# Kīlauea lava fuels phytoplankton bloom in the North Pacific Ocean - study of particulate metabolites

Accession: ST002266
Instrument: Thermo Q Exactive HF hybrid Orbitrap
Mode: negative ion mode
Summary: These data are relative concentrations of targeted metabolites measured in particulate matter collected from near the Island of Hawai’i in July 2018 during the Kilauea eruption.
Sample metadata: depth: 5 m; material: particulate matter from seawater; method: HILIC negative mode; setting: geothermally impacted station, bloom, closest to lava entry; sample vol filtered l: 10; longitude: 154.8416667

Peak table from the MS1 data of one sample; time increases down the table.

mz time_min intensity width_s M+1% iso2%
222.9698 0.86 6.5e4 9 - -
61.0041 0.91 1.6e5 11 - -
173.9569 0.91 1.4e5 6 - -
355.0987 0.91 1.3e5 52 - -
115.0391 0.91 9.2e4 23 - -
117.0183 0.94 7.8e4 17 - -
129.0912 0.94 7.6e4 10 - -
156.9432 0.94 5.5e4 9 - -
155.9462 0.96 7.3e4 17 - -
82.0399 0.97 1.1e5 8 - -
112.9846 0.97 8.9e4 24 - -
281.2491 0.97 6.6e4 8 - -
84.0079 0.99 1.4e5 37 - -
176.8946 0.99 6.9e4 14 - -
208.9343 1.00 8.6e4 18 - -
146.9651 1.04 5.7e4 7 - -
165.0187 1.05 7.8e4 11 - -
60.9475 1.07 1.7e5 5 - -
60.9795 1.07 1.6e5 9 - -
233.1546 1.07 8.7e4 21 - -
235.9538 1.07 8.6e4 17 - -
222.9697 1.07 6.6e4 5 - -
239.1132 1.07 5.4e4 31 - -
63.9996 1.10 8.7e4 7 - -
156.9958 1.10 8.6e4 16 - -
82.9530 1.10 7.3e4 6 - -
238.1088 1.11 6.9e4 9 - -
60.9672 1.13 3.3e5 9 - -
265.1483 1.13 8.8e4 28 - -
562.8741 1.13 8.5e4 7 - -
109.0397 1.15 2.0e5 4 - -
82.0400 1.15 1.1e5 6 - -
61.0035 1.16 2.5e5 16 - -
61.0270 1.16 1.9e5 14 - -
292.8919 1.16 8.2e4 8 - -
227.8103 1.19 1.3e5 33 - -
129.0912 1.19 7.8e4 10 - -
273.0766 1.19 7.7e4 22 - -
74.9926 1.19 7.4e4 9 - -
311.1692 1.19 7.4e4 29 - -
141.0006 1.21 1.8e5 34 - -
256.0861 1.22 1.3e5 32 - -
102.0550 1.22 1.1e5 30 - -
117.0184 1.22 8.8e4 16 - -
71.0126 1.22 8.0e4 8 - -
212.0174 1.22 7.2e4 12 - -
156.9958 1.25 1.1e5 9 - -
325.1846 1.25 9.1e4 13 - -
174.9542 1.27 9.1e4 23 - -
238.1088 1.27 8.5e4 7 - -
194.9396 1.29 1.3e5 69 - -
146.9651 1.30 7.2e4 10 - -
473.2835 1.32 1.2e5 63 - -
89.0233 1.32 1.1e5 42 - -
280.2649 1.32 1.1e5 32 - -
411.0904 1.32 8.1e4 26 - -
212.8724 1.32 7.3e4 11 - -
107.0352 1.33 2.5e5 3 - -
83.0239 1.33 2.5e5 6 - -
96.9837 1.33 1.0e5 34 - -
115.0390 1.33 7.8e4 15 - -
86.0236 1.35 9.1e4 13 - -
112.9846 1.35 7.2e4 13 - -
143.9147 1.35 6.4e4 5 - -
87.0076 1.37 7.5e4 31 - -
134.9723 1.37 6.0e4 9 - -
148.1124 1.38 6.6e4 6 - -
61.0358 1.40 1.2e5 8 - -
82.0399 1.41 1.1e5 8 - -
232.9248 1.43 1.2e5 63 - -
95.9791 1.46 3.5e5 206 - -
60.9569 1.46 1.9e5 42 - -
317.1399 1.46 1.7e5 5 - -
60.9672 1.49 2.7e5 16 - -
233.1546 1.49 1.2e5 61 - -
235.9537 1.49 1.1e5 13 - -
61.0106 1.49 1.0e5 11 - -
129.0912 1.49 7.4e4 7 - -
227.8051 1.51 1.4e5 20 - -
109.0397 1.51 1.1e5 8 - -
117.0910 1.51 6.7e4 20 - -
105.9349 1.53 1.1e5 80 - -
239.1131 1.53 6.0e4 6 - -
206.0465 1.54 1.8e5 48 - -
60.9738 1.54 1.4e5 44 - -
281.2489 1.54 6.7e4 10 - -
279.1606 1.56 3.2e5 7 - -
269.1316 1.56 2.3e5 4 - -
265.1086 1.56 1.7e5 5 - -
251.0959 1.56 1.1e5 4 - -
211.2819 1.56 9.5e4 24 - -
238.1088 1.56 8.6e4 10 - -
86.0236 1.56 6.2e4 8 - -
195.1388 1.57 3.7e5 5 - -
61.0268 1.57 2.0e5 46 - -
253.1810 1.57 1.5e5 8 - -
227.2015 1.57 1.4e5 95 - -
320.9442 1.57 1.2e5 4 - -
250.1452 1.57 9.4e4 40 - -
305.0825 1.57 8.7e4 8 - -
